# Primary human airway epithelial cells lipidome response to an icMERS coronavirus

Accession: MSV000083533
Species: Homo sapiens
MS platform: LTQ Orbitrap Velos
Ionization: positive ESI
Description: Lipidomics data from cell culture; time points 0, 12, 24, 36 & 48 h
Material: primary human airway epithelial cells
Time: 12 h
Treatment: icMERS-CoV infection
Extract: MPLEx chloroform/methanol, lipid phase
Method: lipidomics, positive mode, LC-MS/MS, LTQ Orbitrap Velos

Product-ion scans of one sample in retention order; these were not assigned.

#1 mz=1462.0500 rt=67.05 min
(570.7739,22)
(575.5355,34)
(601.7204,23)
(603.5632,28)
(833.7991,52)
(848.8617,33)
(849.6234,24)
(857.8181,27)
(859.5046,51)
(873.7050,57)
(875.7202,40)
(885.8776,37)
(887.7875,100)
(1207.3169,25)
(1266.1965,23)
(1443.7983,27)
(1444.5211,87)
(1445.3987,45)

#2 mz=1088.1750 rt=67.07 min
(350.3257,11)
(378.3608,9)
(448.2711,60)
(449.3848,12)
(476.3597,77)
(477.2900,33)
(490.3503,48)
(501.7292,10)
(502.4796,18)
(503.4071,15)
(504.5080,29)
(505.4324,12)
(524.6543,100)
(526.5076,9)
(527.3596,28)
(532.4309,26)
(564.6893,35)
(1070.0548,32)

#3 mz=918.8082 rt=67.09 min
(356.2126,13)
(577.6145,22)
(601.7357,25)
(603.8156,12)
(617.5586,21)
(619.6923,24)
(678.4638,14)
(786.8497,23)
(787.8105,100)
(855.8956,79)
(858.8446,15)
(860.9320,11)
(883.0576,17)
(883.9996,93)
(884.9292,11)
(900.2540,27)
(900.9867,88)
(901.9908,41)

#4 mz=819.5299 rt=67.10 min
(184.0079,28)
(185.0088,10)
(322.0810,15)
(361.3826,3)
(445.5251,57)
(462.1206,3)
(463.4976,100)
(464.5558,3)
(562.5459,4)
(595.7627,2)
(633.9431,6)
(634.7887,35)
(759.9131,4)
(763.7394,3)
(801.1704,10)
(801.9636,35)
(802.6724,18)
(803.3470,3)

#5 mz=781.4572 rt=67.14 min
(264.2541,8)
(340.0928,13)
(389.4285,42)
(390.2840,26)
(391.2965,27)
(392.4363,5)
(407.4065,100)
(408.2564,3)
(443.2373,3)
(499.6061,8)
(524.5859,6)
(721.6008,11)
(722.5778,9)
(725.8865,8)
(746.7777,3)
(762.8239,17)
(763.7963,30)
(764.5087,26)

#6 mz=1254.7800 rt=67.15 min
(325.2698,100)
(353.2444,41)
(429.4051,55)
(534.5012,71)
(561.5107,41)
(588.5370,65)
(651.4591,42)
(653.5825,50)
(669.6029,41)
(691.6549,38)
(692.5848,60)
(926.4373,54)
(927.0483,38)
(1004.2416,66)
(1004.8619,68)
(1082.9009,90)
(1237.1921,40)
(1238.3331,80)

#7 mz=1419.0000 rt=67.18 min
(446.5458,12)
(639.6710,12)
(788.5277,25)
(790.5052,22)
(806.5836,12)
(817.5234,14)
(829.8440,12)
(899.7726,21)
(993.0674,22)
(1091.0332,13)
(1176.1998,19)
(1184.2723,15)
(1211.0529,22)
(1358.1104,47)
(1389.0398,12)
(1392.6722,32)
(1401.2677,100)
(1403.5466,14)

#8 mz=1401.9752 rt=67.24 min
(551.6625,65)
(771.5355,43)
(773.6931,29)
(790.8102,46)
(797.8344,40)
(798.5599,36)
(813.9392,54)
(814.7386,36)
(823.5986,46)
(851.7531,60)
(852.6355,43)
(857.8029,37)
(1076.8602,51)
(1284.2174,37)
(1374.3912,35)
(1383.4677,46)
(1384.5187,100)
(1385.3872,59)

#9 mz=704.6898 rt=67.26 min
(184.0670,23)
(185.0262,2)
(364.4418,3)
(365.3857,5)
(366.3509,3)
(392.4623,3)
(563.6688,5)
(579.5337,2)
(644.8901,2)
(668.8274,3)
(686.7683,100)
(687.7286,9)

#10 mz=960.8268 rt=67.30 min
(356.2481,11)
(603.6600,31)
(605.7759,10)
(615.7728,7)
(617.6964,8)
(627.8262,12)
(629.7871,12)
(643.6650,36)
(659.6802,8)
(769.8259,10)
(783.8416,15)
(797.8000,6)
(908.0547,43)
(909.9440,80)
(925.9270,100)
(942.3776,7)
(943.0381,31)
(943.9777,26)

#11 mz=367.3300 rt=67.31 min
(133.0636,46)
(145.0718,84)
(147.0854,60)
(159.0891,100)
(161.1184,44)
(173.0931,52)
(187.1449,36)
(201.1965,33)
(213.1480,37)
(219.2115,86)
(227.1618,39)
(241.2754,80)
(247.2350,39)
(255.2282,76)
(257.2607,34)
(271.3380,33)
(311.2877,44)
(349.3448,32)

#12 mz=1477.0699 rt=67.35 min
(575.5934,31)
(576.7552,23)
(601.7124,46)
(602.7018,46)
(604.6572,22)
(627.5610,19)
(848.5647,34)
(849.5214,49)
(873.6831,22)
(874.8007,31)
(875.5820,74)
(876.6232,100)
(877.7059,34)
(878.8241,28)
(901.5870,47)
(902.6405,59)
(903.6862,34)
(1419.2489,18)

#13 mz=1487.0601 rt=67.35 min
(575.5724,61)
(601.6340,47)
(768.0338,45)
(854.3967,36)
(858.8693,36)
(874.7780,28)
(884.6334,28)
(885.6244,39)
(893.5339,45)
(899.6775,100)
(912.7754,28)
(976.8129,27)
(1150.0273,44)
(1269.4841,29)
(1380.6458,31)
(1427.2833,49)
(1452.5887,28)
(1469.2872,81)

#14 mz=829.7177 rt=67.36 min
(184.0516,100)
(185.0290,6)
(644.6647,3)
(688.7588,15)
(770.7678,7)
(810.9156,3)
(811.8955,43)

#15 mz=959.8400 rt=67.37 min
(356.2481,24)
(603.6974,13)
(604.7366,38)
(635.3903,8)
(642.7944,20)
(657.6555,9)
(659.7727,8)
(660.8077,19)
(677.7865,12)
(828.8623,19)
(842.9625,11)
(907.0215,18)
(908.8832,27)
(910.9996,8)
(924.8907,100)
(941.3230,20)
(942.1674,61)
(943.0214,47)

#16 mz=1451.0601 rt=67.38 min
(574.6492,8)
(575.6580,25)
(576.6796,23)
(601.6782,27)
(602.6730,39)
(603.7800,10)
(604.6871,13)
(822.6837,8)
(847.4877,25)
(848.7148,18)
(849.6464,100)
(850.5934,56)
(875.6417,78)
(876.6573,85)
(877.7283,29)
(878.7314,22)
(903.6256,10)
(904.7440,10)

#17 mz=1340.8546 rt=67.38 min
(647.6133,30)
(712.6678,31)
(728.8508,44)
(738.6901,39)
(739.7405,100)
(754.8986,84)
(755.6163,75)
(757.8298,41)
(780.7686,39)
(818.0602,47)
(1003.8844,39)
(1011.9875,28)
(1155.3257,40)
(1179.6039,68)
(1198.5123,33)
(1258.2174,32)
(1323.1768,28)
(1324.2216,86)

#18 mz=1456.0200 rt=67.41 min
(552.0480,12)
(577.6262,36)
(578.7209,38)
(579.7408,13)
(592.4767,13)
(603.7609,49)
(604.5447,24)
(605.7284,35)
(849.2192,16)
(850.8049,45)
(851.7406,49)
(852.7087,100)
(853.7594,79)
(877.5260,44)
(878.7114,47)
(879.7357,93)
(880.6621,30)
(881.9097,28)

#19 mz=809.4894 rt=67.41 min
(262.2965,9)
(264.2966,35)
(265.2566,13)
(340.1318,15)
(417.4840,49)
(435.5143,100)
(502.6887,5)
(526.6077,65)
(527.6482,42)
(528.6503,53)
(529.6099,25)
(554.7275,5)
(555.6392,5)
(749.6433,8)
(750.6896,19)
(753.7087,5)
(790.9077,9)
(792.3010,31)

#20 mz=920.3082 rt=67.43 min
(149.0445,64)
(150.0438,8)
(167.0551,20)
(184.0730,20)
(221.0839,94)
(222.0847,24)
(225.0425,100)
(226.0432,20)
(239.0943,68)
(240.0951,19)
(281.0505,24)
(282.0514,8)
(295.1026,24)
(296.1035,9)
(299.0612,42)
(300.0614,22)
(355.0702,8)
(369.1228,7)

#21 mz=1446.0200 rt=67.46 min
(393.2809,25)
(427.2159,27)
(547.4575,36)
(601.5580,25)
(701.8087,28)
(731.3308,22)
(807.8726,22)
(834.6897,21)
(839.6033,34)
(843.6488,55)
(853.4391,34)
(867.6125,42)
(868.6962,45)
(869.5968,46)
(884.8556,24)
(1414.2178,29)
(1427.9232,57)
(1428.6035,100)

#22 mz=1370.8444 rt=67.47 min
(549.9188,93)
(743.8248,66)
(767.7928,100)
(768.6304,84)
(769.4980,86)
(782.6104,68)
(811.5305,88)
(814.7008,72)
(849.9272,88)
(871.7119,71)
(1032.0619,72)
(1104.9094,73)
(1248.7832,68)
(1259.0192,80)
(1313.2019,95)
(1314.4161,68)
(1338.0392,75)
(1354.4807,94)

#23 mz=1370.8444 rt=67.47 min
(429.3781,22)
(533.4303,23)
(548.7041,25)
(576.6689,27)
(716.6346,24)
(765.5437,28)
(767.8372,25)
(768.6898,59)
(770.7261,35)
(783.6052,36)
(784.8499,27)
(795.5159,63)
(885.4845,26)
(1033.1964,24)
(1263.9193,31)
(1277.2545,25)
(1338.9851,28)
(1353.3082,100)

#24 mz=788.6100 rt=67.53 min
(184.0487,100)
(185.0036,7)
(465.4554,3)
(491.5020,4)
(493.5923,3)
(517.5167,6)
(519.5607,24)
(521.5284,3)
(545.5640,8)
(547.5210,11)
(573.6688,4)
(603.6492,24)
(647.7469,3)
(753.8164,2)
(769.9200,4)
(770.8872,7)
(771.7740,10)

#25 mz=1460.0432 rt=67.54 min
(545.2969,17)
(575.5549,48)
(576.6145,19)
(586.6907,19)
(606.8668,37)
(837.1307,21)
(839.5043,18)
(857.9874,20)
(858.6871,16)
(873.5637,25)
(875.6566,16)
(899.8884,18)
(900.6290,26)
(1400.8556,25)
(1401.7899,53)
(1403.3884,30)
(1443.3824,100)
(1444.3525,22)

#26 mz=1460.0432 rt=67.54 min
(461.1857,15)
(550.6114,17)
(562.6150,21)
(575.8456,32)
(576.7952,17)
(614.0055,15)
(678.5378,20)
(702.7891,20)
(820.8556,14)
(857.8073,41)
(865.8638,21)
(885.6343,100)
(1171.7323,30)
(1203.4581,18)
(1275.3422,16)
(1400.2346,17)
(1409.8136,27)
(1442.7036,25)

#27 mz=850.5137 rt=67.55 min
(184.1336,12)
(521.1343,8)
(551.7759,12)
(565.4535,7)
(566.7533,7)
(567.7843,12)
(576.6215,100)
(577.5706,14)
(731.1530,7)
(778.7373,9)
(787.9055,7)
(790.6289,18)
(791.7864,70)
(792.6382,6)
(795.0710,7)
(831.9652,30)
(833.0122,76)
(833.9243,21)

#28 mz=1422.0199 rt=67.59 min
(548.6816,26)
(573.6097,11)
(574.5347,37)
(575.8065,14)
(602.6382,11)
(819.6721,12)
(820.9486,13)
(821.7035,13)
(822.6921,26)
(847.7247,100)
(848.6268,63)
(849.6389,84)
(850.6542,84)
(862.7472,11)
(875.5707,25)
(876.7317,57)
(1084.9871,23)
(1364.1677,12)

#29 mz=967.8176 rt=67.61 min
(685.6893,100)
(686.5050,2)
(932.0591,2)
(933.0269,3)
(949.2594,5)
(950.1354,10)
(950.9506,5)

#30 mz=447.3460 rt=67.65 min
(85.1016,14)
(99.0973,13)
(141.1060,57)
(149.0244,4)
(289.0958,100)
(307.2155,34)
(431.2656,4)
